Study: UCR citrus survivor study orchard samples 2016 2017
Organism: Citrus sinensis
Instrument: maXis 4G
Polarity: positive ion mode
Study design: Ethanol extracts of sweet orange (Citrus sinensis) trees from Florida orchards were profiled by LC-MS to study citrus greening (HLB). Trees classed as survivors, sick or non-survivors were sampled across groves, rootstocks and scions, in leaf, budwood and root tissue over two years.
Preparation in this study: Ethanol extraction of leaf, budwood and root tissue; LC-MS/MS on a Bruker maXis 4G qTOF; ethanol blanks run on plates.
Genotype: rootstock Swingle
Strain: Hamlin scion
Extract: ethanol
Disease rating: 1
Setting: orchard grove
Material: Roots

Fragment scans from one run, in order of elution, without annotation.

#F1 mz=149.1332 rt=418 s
(149.1348,100) / (93.0694,15) / (107.0875,13) / (121.1040,9) / (145.9753,4) / (81.0685,4) / (122.1128,3)

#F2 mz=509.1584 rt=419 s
(281.0798,100) / (251.0721,32) / (269.0793,28) / (184.0764,18) / (229.0821,14) / (282.0894,13) / (300.0902,10) / (424.1898,9) / (161.1345,9) / (509.1560,9) / (507.1550,8) / (401.1170,8) / (306.1029,7) / (506.1992,7) / (278.1811,7) / (286.0731,7) / (299.0806,7) / (130.0701,7)

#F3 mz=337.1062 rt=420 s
(335.1262,100) / (287.0677,7) / (319.0383,6) / (294.9189,6) / (315.1174,6) / (197.0149,5) / (310.9162,4) / (288.0063,4) / (263.9872,4) / (165.2037,4) / (224.9795,4) / (84.9600,4) / (221.1158,4) / (236.0798,4) / (201.1643,3) / (295.1571,3) / (301.0223,3) / (326.9272,3)

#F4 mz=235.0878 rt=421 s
(184.0390,100) / (175.0359,75) / (235.0874,73) / (203.0642,73) / (212.0700,42) / (156.0471,24) / (161.0339,23) / (211.0810,23) / (153.0689,21) / (194.0640,21) / (221.0796,20) / (155.0812,20) / (196.0512,17) / (224.2802,15) / (229.9972,15) / (226.1223,14) / (193.0469,14) / (226.8625,12)

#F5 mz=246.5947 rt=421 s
(189.0564,100) / (215.0744,48) / (235.0861,46) / (241.0419,35) / (244.0898,33) / (225.0659,32) / (184.0419,31) / (177.0531,30) / (128.9506,28) / (234.0709,27) / (229.0878,26) / (245.0860,26) / (193.0420,25) / (162.9792,25) / (205.1927,25) / (131.0470,24) / (197.1011,20) / (222.0992,20)

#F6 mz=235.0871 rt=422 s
(175.0345,100) / (235.0882,51) / (203.0666,40) / (184.0376,37) / (212.0713,33) / (193.0443,16) / (221.0745,14) / (196.0494,11) / (170.0404,9) / (226.0864,8) / (161.0397,8) / (155.0910,7) / (194.0657,7) / (152.0624,7) / (156.0896,6) / (185.0670,5) / (176.0455,5) / (182.9389,5)

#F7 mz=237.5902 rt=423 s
(175.0346,100) / (184.0393,77) / (203.0664,66) / (235.0875,32) / (212.0696,24) / (215.0756,19) / (166.0305,16) / (193.0512,13) / (226.0809,12) / (224.0848,11) / (155.0864,9) / (221.0793,7) / (183.0819,7) / (185.0402,6) / (139.0451,6) / (145.0237,6) / (128.0590,5) / (233.0827,5)

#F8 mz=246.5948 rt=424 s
(189.0540,100) / (241.0511,43) / (215.0765,40) / (131.0506,39) / (203.0668,35) / (245.0804,32) / (229.0874,27) / (184.0392,25) / (150.8805,24) / (233.0812,23) / (174.0158,23) / (190.0560,22) / (218.1006,21) / (197.9343,19) / (204.1773,18) / (238.0977,18) / (212.0705,18) / (98.9859,16)

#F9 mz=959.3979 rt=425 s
(335.1263,100) / (647.2617,52) / (353.1367,30) / (648.2676,20) / (336.1299,18) / (644.2567,5) / (354.1366,5) / (644.7587,5) / (649.2632,5) / (376.1493,3) / (645.2563,2) / (497.1898,2)

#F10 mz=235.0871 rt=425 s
(175.0354,100) / (235.0889,47) / (203.0645,42) / (184.0424,35) / (207.0579,13) / (152.0284,12) / (212.0768,12) / (226.0779,11) / (194.0557,11) / (117.0054,11) / (221.0781,9) / (196.0473,8) / (229.9960,8) / (185.0414,8) / (226.0529,7) / (175.1479,7) / (208.9605,7) / (215.0165,7)

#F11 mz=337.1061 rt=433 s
(337.1057,100) / (310.1117,47) / (282.0742,42) / (256.0625,32) / (284.0882,23) / (270.0745,19) / (294.1119,17) / (242.0827,16) / (241.0701,14) / (283.0805,12) / (323.6968,11) / (315.1856,11) / (268.0548,10) / (240.0556,10) / (285.1024,9) / (216.1157,9) / (324.1807,9) / (311.1097,9)

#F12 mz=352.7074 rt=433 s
(339.1096,100) / (323.1837,44) / (349.0600,41) / (296.0949,38) / (314.1821,36) / (340.1171,36) / (272.0933,33) / (213.0543,32) / (324.0853,31) / (137.1172,28) / (107.0857,27) / (334.3162,25) / (147.1166,24) / (311.0769,24) / (258.0817,24) / (195.0521,23) / (171.0785,21) / (213.1655,20)

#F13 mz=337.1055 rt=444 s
(337.1068,100) / (177.0439,20) / (195.0536,14) / (335.2580,13) / (314.6875,13) / (178.0489,10) / (315.1633,10) / (335.1325,9) / (163.0291,7) / (281.0951,7) / (159.1200,6) / (282.0751,6) / (248.9459,6) / (310.1798,6) / (323.6945,5) / (263.1447,5) / (272.1581,5) / (95.0825,5)

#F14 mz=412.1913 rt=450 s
(229.0867,100) / (184.1131,47) / (230.0910,14) / (185.1150,8) / (214.0663,7) / (199.0381,5) / (370.8824,5) / (168.0757,4) / (185.0637,4) / (412.1942,4) / (175.0390,4) / (170.0907,3) / (388.8850,3) / (119.0873,3) / (169.0871,3) / (213.0557,3) / (281.0785,3) / (161.1346,3)

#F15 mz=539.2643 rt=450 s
(272.0560,100) / (244.0620,43) / (539.2601,24) / (313.1417,23) / (507.4945,23) / (281.0809,21) / (229.0855,18) / (437.1888,18) / (253.1238,15) / (377.1440,14) / (331.1293,13) / (273.0578,12) / (507.9953,12) / (419.1809,12) / (175.0749,11) / (393.2040,11) / (250.1597,11) / (253.0862,11)

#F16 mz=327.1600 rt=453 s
(327.1639,100) / (271.0933,19) / (158.0103,18) / (297.1125,18) / (155.0877,17) / (229.0856,16) / (253.0893,14) / (189.0524,12) / (227.0696,11) / (298.1241,11) / (325.1317,10) / (299.1244,9) / (199.1530,9) / (302.1686,9) / (229.0499,9) / (228.0699,8) / (248.9514,8) / (315.1921,8)

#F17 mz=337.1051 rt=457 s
(337.1057,100) / (229.0854,14) / (331.1428,13) / (335.1243,13) / (248.9591,10) / (269.9031,9) / (218.1228,8) / (227.1386,8) / (293.8382,7) / (189.1011,7) / (315.1166,7) / (333.1084,6) / (335.2594,6) / (315.6952,6) / (330.9080,6) / (81.0679,6) / (128.0633,6) / (294.9705,6)

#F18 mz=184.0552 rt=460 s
(170.0445,100) / (161.0351,51) / (179.0452,36) / (144.0351,34) / (170.0113,29) / (181.0429,24) / (143.9591,23) / (159.9689,22) / (182.0531,22) / (145.0001,20) / (159.0716,19) / (128.0573,19) / (113.9604,17) / (177.0022,17) / (177.0530,17) / (167.0983,16) / (98.9885,14) / (143.9966,14)

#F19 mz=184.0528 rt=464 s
(170.0432,100) / (179.0471,72) / (161.0349,59) / (159.9711,50) / (162.0082,39) / (170.1824,33) / (80.9500,32) / (172.9711,31) / (133.9816,30) / (160.9977,30) / (119.9623,29) / (172.0261,28) / (181.0083,23) / (115.0588,21) / (171.0361,20) / (86.9631,19) / (182.0324,19) / (155.9834,17)

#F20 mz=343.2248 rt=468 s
(343.2209,100) / (243.1723,90) / (123.0429,62) / (233.0919,23) / (81.0293,22) / (259.0995,18) / (120.9650,16) / (248.9254,15) / (331.1375,15) / (98.9845,14) / (244.1747,14) / (134.0607,13) / (310.1390,13) / (284.8560,13) / (119.0493,11) / (276.0162,11) / (314.8777,11) / (321.9065,11)

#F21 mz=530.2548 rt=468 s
(485.2001,100) / (189.0558,92) / (486.2068,46) / (203.0723,38) / (283.1316,32) / (255.1046,32) / (377.1036,16) / (245.0813,11) / (530.2581,10) / (217.0886,10) / (363.0872,10) / (284.1414,9) / (204.0743,9) / (527.2422,9) / (198.1268,9) / (190.0578,8) / (229.0828,8) / (419.0717,7)

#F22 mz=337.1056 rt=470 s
(337.1037,100) / (154.9419,27) / (315.1872,18) / (210.1156,18) / (335.1254,18) / (282.1513,17) / (177.0385,15) / (159.0307,14) / (296.9170,14) / (314.6968,14) / (213.0478,12) / (329.1556,12) / (118.0759,12) / (147.1172,12) / (197.0344,12) / (312.2833,12) / (325.1180,11) / (317.0927,11)

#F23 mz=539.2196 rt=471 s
(272.0575,100) / (539.2201,90) / (244.0612,37) / (521.2108,21) / (250.1620,17) / (184.0727,13) / (522.2062,12) / (234.1290,12) / (273.0569,11) / (536.3612,8) / (274.0681,7) / (272.0252,6) / (235.1358,5) / (451.1651,5) / (248.1478,5) / (313.1428,5) / (507.4940,5) / (233.1191,4)

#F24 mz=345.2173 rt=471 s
(345.2209,100) / (233.0925,42) / (120.9653,24) / (343.2298,18) / (300.0976,14) / (306.6725,14) / (234.0913,13) / (218.0697,13) / (229.0791,12) / (180.0842,11) / (241.1007,9) / (261.1800,9) / (256.0890,9) / (278.9034,9) / (282.8855,8) / (309.1113,8) / (343.3519,8) / (81.0730,8)

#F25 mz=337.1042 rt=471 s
(337.1062,100) / (335.1283,23) / (303.0544,19) / (98.9840,13) / (159.1212,12) / (259.0969,12) / (315.1875,12) / (305.0914,11) / (116.0247,11) / (308.1740,11) / (152.0333,9) / (278.3404,9) / (189.0389,9) / (312.0960,9) / (332.0463,9) / (294.6790,8) / (273.0603,8) / (301.1085,8)

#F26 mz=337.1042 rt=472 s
(337.1080,100) / (229.0848,15) / (314.9343,12) / (315.0942,10) / (327.7086,10) / (245.1130,9) / (293.0115,9) / (197.0645,9) / (187.1576,9) / (269.9730,8) / (189.0706,8) / (240.8980,8) / (308.9156,8) / (109.0675,8) / (203.1801,8) / (300.9118,7) / (86.0670,7) / (213.9854,7)

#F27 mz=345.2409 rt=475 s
(243.1732,100) / (125.0579,74) / (81.0310,52) / (343.2210,44) / (261.1816,25) / (244.1786,24) / (163.1483,17) / (284.2071,17) / (143.0711,15) / (99.0429,13) / (333.1041,13) / (234.1000,12) / (161.1356,10) / (270.1372,10) / (183.1025,10) / (252.1902,8) / (284.2752,8) / (107.0844,8)

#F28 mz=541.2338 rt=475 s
(272.0569,100) / (244.0617,37) / (541.2314,34) / (539.2164,27) / (273.0612,15) / (523.2245,14) / (252.1763,14) / (274.0696,11) / (250.1626,10) / (521.2074,10) / (245.0627,7) / (524.2322,6) / (196.1115,5) / (498.4961,4) / (522.2067,4) / (275.0746,4) / (298.1126,4) / (229.0337,3)

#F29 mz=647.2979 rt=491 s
(349.1423,100) / (321.1466,44) / (350.1415,24) / (345.2425,10) / (322.1488,9) / (243.1715,6) / (346.2392,5) / (253.0839,5) / (429.6815,5) / (347.2530,5) / (267.1422,4) / (337.0982,4) / (619.3078,4) / (489.3319,4) / (460.2566,4) / (467.7177,4) / (426.8311,4) / (203.1782,4)

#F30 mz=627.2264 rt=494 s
(289.1214,100) / (248.0953,42) / (290.1239,21) / (247.0890,11) / (249.0971,5) / (288.1137,5) / (219.0889,5) / (338.1032,4) / (291.1373,4) / (232.0998,4) / (624.2814,3) / (339.1071,3) / (289.0667,3) / (288.0506,3) / (627.2332,3) / (224.1046,2) / (284.1620,2) / (455.0171,2)

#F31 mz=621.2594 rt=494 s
(621.2617,100) / (338.1046,50) / (340.1189,28) / (310.1070,28) / (420.1479,19) / (252.1385,12) / (323.0746,10) / (619.4427,10) / (321.1542,9) / (603.2619,8) / (405.1182,7) / (311.0701,7) / (324.0837,6) / (284.0572,6) / (390.0940,6) / (321.1234,6) / (283.0511,6) / (248.0915,6)

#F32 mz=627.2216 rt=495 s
(289.1224,100) / (248.0954,49) / (290.1271,37) / (247.0899,13) / (288.1121,8) / (338.1065,8) / (232.1027,7) / (624.2833,7) / (249.0973,6) / (448.7785,5) / (249.0741,4) / (219.0874,4) / (340.1237,4) / (417.0279,4) / (233.1198,4) / (379.2255,4) / (624.2349,4) / (419.8284,4)

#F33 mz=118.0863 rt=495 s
(118.0866,100) / (94.9416,6)

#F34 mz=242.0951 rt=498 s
(210.0726,100) / (182.0421,47) / (219.0817,45) / (159.0310,31) / (200.1985,26) / (200.0621,22) / (195.0537,19) / (164.0317,18) / (201.0707,17) / (201.0321,15) / (218.0635,14) / (212.7518,13) / (182.2339,12) / (223.8080,12) / (233.0885,12) / (133.1081,11) / (146.0303,11) / (117.9934,10)

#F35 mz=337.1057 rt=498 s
(337.1069,100) / (315.1097,26) / (324.1085,21) / (287.0652,14) / (289.7812,13) / (278.2658,12) / (165.0703,11) / (121.0282,10) / (177.0480,10) / (229.0890,10) / (258.0677,10) / (315.3107,10) / (259.1203,9) / (272.9188,9) / (310.0655,9) / (179.0861,9) / (260.0608,9) / (330.9624,9)

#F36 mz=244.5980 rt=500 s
(210.0735,100) / (182.0424,83) / (201.0659,36) / (219.0807,35) / (191.0477,30) / (189.0571,23) / (222.0834,21) / (153.0388,20) / (242.0951,18) / (183.0414,15) / (173.0401,13) / (184.0417,10) / (195.0543,10) / (177.0587,10) / (243.0676,9) / (211.0740,9) / (201.2508,6) / (231.0500,6)

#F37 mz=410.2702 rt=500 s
(410.2700,100) / (180.0673,78) / (121.0282,17) / (164.0712,14) / (181.0703,8) / (248.1290,8) / (342.2055,6) / (86.0241,4) / (364.1457,3) / (385.1556,3) / (336.1119,3) / (364.6510,2) / (122.0321,2) / (311.1949,2) / (161.1337,2) / (123.0437,2) / (384.6549,2) / (388.8834,2)

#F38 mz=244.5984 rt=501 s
(210.0744,100) / (219.0808,70) / (189.0558,50) / (182.0431,42) / (193.1197,40) / (173.0382,22) / (191.0484,22) / (242.0984,21) / (213.0794,18) / (195.0567,17) / (183.0503,15) / (201.0820,15) / (221.1461,13) / (237.8680,13) / (176.0401,12) / (105.0670,12) / (220.9540,12) / (163.0354,12)

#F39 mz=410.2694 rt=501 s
(410.2696,100) / (180.0660,76) / (121.0290,21) / (164.0707,9) / (86.0227,7) / (311.1886,7) / (248.1309,6) / (329.1993,5) / (177.0453,4) / (342.2033,4) / (181.0659,4) / (388.8893,3) / (165.0750,3) / (370.8837,3) / (401.1280,3) / (163.0673,3) / (289.1707,3) / (231.2877,3)

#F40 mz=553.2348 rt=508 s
(553.2358,100) / (286.0724,33) / (258.0768,22) / (250.1646,15) / (338.1043,14) / (229.0863,8) / (535.2166,8) / (551.3215,6) / (259.0776,6) / (536.2368,6) / (310.1054,6) / (339.1073,5) / (235.1358,5) / (537.2316,5) / (216.0652,5) / (287.0760,5) / (273.0658,5) / (224.1424,4)

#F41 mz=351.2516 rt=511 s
(351.2504,100) / (349.1355,31) / (349.2402,11) / (348.7509,10) / (271.1019,7) / (123.1160,7) / (313.1651,7) / (331.3845,7) / (210.0619,6) / (248.1440,6) / (270.9223,6) / (204.1279,6) / (95.0101,6) / (304.1505,6) / (134.0598,5) / (293.1776,5) / (322.7940,5) / (131.9467,5)

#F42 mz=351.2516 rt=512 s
(351.2534,100) / (349.1453,52) / (349.0641,11) / (147.0822,6) / (331.0488,6) / (159.1161,6) / (197.0452,5) / (314.1266,5) / (169.1290,5) / (303.2741,5) / (325.9115,5) / (233.1136,5) / (298.3250,5) / (236.9042,5) / (277.2444,5) / (203.1801,4) / (229.0824,4) / (252.1081,4)

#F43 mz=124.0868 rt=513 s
(124.0877,100) / (83.0215,9)

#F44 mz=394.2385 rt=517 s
(394.2415,100) / (161.1308,61) / (232.0973,61) / (166.0526,33) / (163.1519,32) / (121.0311,22) / (143.0896,21) / (216.1031,20) / (334.2004,19) / (136.0641,18) / (342.2375,18) / (377.3236,18) / (95.0796,16) / (138.0542,16) / (233.0975,15) / (337.2066,15) / (391.6773,15) / (269.9263,14)

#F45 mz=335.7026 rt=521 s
(306.1825,100) / (149.1418,58) / (195.0565,58) / (177.0489,56) / (230.9277,56) / (195.1048,53) / (315.1583,53) / (148.1216,52) / (324.6611,50) / (157.1003,48) / (306.0983,48) / (309.1001,48) / (202.1771,45) / (251.1283,45) / (299.8972,45) / (324.2013,45) / (125.0971,39) / (133.9777,39)

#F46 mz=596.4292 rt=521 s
(596.4290,100) / (537.3867,17) / (493.3313,15) / (538.4016,9) / (183.1128,9) / (494.3259,7) / (511.3251,7) / (538.3702,7) / (196.1069,5) / (573.3031,5) / (442.0938,4) / (189.1674,4) / (337.1212,4) / (593.3959,4) / (313.1420,4) / (483.3483,4) / (491.0889,4) / (594.3076,4)

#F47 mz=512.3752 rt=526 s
(512.3757,100) / (453.3383,11) / (281.0815,6) / (454.3388,6) / (436.3311,6) / (181.0907,4) / (149.1283,4) / (163.1113,3) / (173.0820,3) / (241.1442,3) / (325.0667,3) / (311.2350,3) / (435.3426,3) / (509.2079,3) / (322.2251,3) / (398.0780,3) / (99.9865,3) / (418.2245,3)

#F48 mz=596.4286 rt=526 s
(596.4214,100) / (573.3111,18) / (537.3952,16) / (493.3283,12) / (83.0492,11) / (538.3904,10) / (183.1150,8) / (284.1664,8) / (591.3179,8) / (337.1083,6) / (545.2945,6) / (363.2683,6) / (494.3378,5) / (288.0862,5) / (319.2470,5) / (512.2570,5) / (574.3222,5) / (381.2733,5)

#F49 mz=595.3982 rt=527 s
(595.4010,100) / (537.3929,21) / (493.3302,13) / (573.3096,11) / (494.3288,9) / (574.3229,5) / (337.1142,5) / (494.3699,4) / (538.4012,4) / (555.2948,3) / (501.2600,3) / (133.1003,3) / (215.1435,3) / (498.4041,3) / (488.2679,3) / (443.2527,3) / (313.1444,3) / (337.2574,3)

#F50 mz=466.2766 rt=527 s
(250.1605,100) / (466.2758,85) / (339.2909,47) / (251.1654,25) / (234.1268,18) / (157.0883,17) / (220.1114,16) / (301.1804,15) / (340.2924,14) / (221.1174,13) / (235.1416,12) / (316.2002,11) / (201.0900,10) / (95.0873,9) / (283.1746,9) / (363.2593,9) / (338.2839,9) / (360.1487,8)

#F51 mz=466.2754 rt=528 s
(250.1618,100) / (466.2724,90) / (339.2898,44) / (220.1130,39) / (234.1296,24) / (235.1384,23) / (340.2950,14) / (251.1622,13) / (316.2066,12) / (201.0912,9) / (183.0476,8) / (182.0947,7) / (95.0844,7) / (209.1012,7) / (410.2092,6) / (183.1023,5) / (222.1248,5) / (206.0946,5)

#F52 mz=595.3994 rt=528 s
(595.3979,100) / (537.3925,12) / (493.3301,11) / (501.2478,9) / (173.1293,8) / (573.3107,7) / (337.1010,7) / (494.3419,7) / (538.4021,6) / (135.1195,6) / (591.3152,5) / (323.1191,5) / (133.1019,4) / (149.1251,4) / (224.1068,4) / (266.1566,4) / (537.3460,4) / (147.1185,4)

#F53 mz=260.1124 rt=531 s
(229.0501,100) / (227.0719,60) / (201.0565,41) / (228.0925,38) / (205.0507,33) / (217.0494,32) / (237.1001,27) / (217.0860,25) / (258.1125,20) / (189.0564,19) / (243.0670,13) / (177.0556,12) / (230.0459,12) / (216.0749,11) / (244.0802,11) / (129.9988,10) / (160.0640,10) / (185.0620,9)

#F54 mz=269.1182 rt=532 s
(228.0908,100) / (237.1000,71) / (260.1149,41) / (249.1051,31) / (207.0687,21) / (246.1061,19) / (258.1111,18) / (210.0827,13) / (200.2482,11) / (269.1169,11) / (213.0627,11) / (222.0763,11) / (228.2707,9) / (164.0786,9) / (164.0331,8) / (182.0487,8) / (195.0570,8) / (197.0619,8)

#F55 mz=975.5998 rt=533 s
(595.3976,100) / (596.4091,47) / (975.5887,30) / (403.1918,26) / (381.2072,20) / (971.6710,20) / (403.1362,14) / (382.2045,13) / (404.1917,12) / (493.3291,8) / (597.3953,8) / (517.7660,7) / (353.2183,7) / (409.1779,7) / (614.2242,7) / (402.8715,6) / (613.4167,6) / (394.8839,6)

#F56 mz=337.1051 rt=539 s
(324.0870,100) / (315.1100,90) / (83.0821,73) / (281.0814,73) / (137.1340,71) / (326.7322,71) / (333.2113,71) / (236.0290,69) / (80.9493,67) / (93.0651,63) / (335.2610,61) / (299.1542,57) / (302.0087,55) / (310.1188,55) / (335.1445,51) / (205.9490,49) / (257.9384,49) / (217.1596,47)

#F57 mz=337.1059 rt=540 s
(337.1049,100) / (313.1496,15) / (197.1140,9) / (97.0320,9) / (171.0274,9) / (312.9261,7) / (335.2001,7) / (211.0930,7) / (250.9434,7) / (304.1401,7) / (316.2347,7) / (290.9019,6) / (242.0508,6) / (177.0526,6) / (250.0561,6) / (279.1951,6) / (196.1100,5) / (313.0812,5)

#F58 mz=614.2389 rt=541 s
(614.2381,100) / (302.1052,18) / (368.1508,6) / (354.1344,6) / (369.3746,5) / (287.0819,4) / (210.0899,4) / (312.0833,4) / (328.1176,4) / (271.1006,4) / (289.0907,4) / (545.1647,3) / (496.1027,3) / (241.0852,3) / (303.1040,3) / (590.3128,3) / (257.0810,3) / (338.0987,3)

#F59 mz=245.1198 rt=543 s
(245.1209,100) / (189.0555,37) / (222.0885,19) / (221.1443,17) / (228.0789,16) / (175.0369,15) / (217.0435,15) / (235.1330,14) / (229.0837,13) / (141.9919,12) / (210.0518,12) / (184.8362,12) / (191.0607,12) / (202.0636,12) / (212.1360,12) / (159.0175,11) / (190.0677,11) / (211.0606,10)

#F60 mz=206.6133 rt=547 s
(204.1089,100) / (195.1030,32) / (181.1106,12) / (186.0968,9) / (195.2504,8) / (183.1052,7) / (187.0646,6) / (162.0093,5) / (79.0535,5) / (82.0785,5) / (124.1193,5) / (146.9972,4) / (204.0743,4) / (91.0546,4) / (93.0717,4) / (173.0432,4) / (84.0828,4) / (110.9766,4)
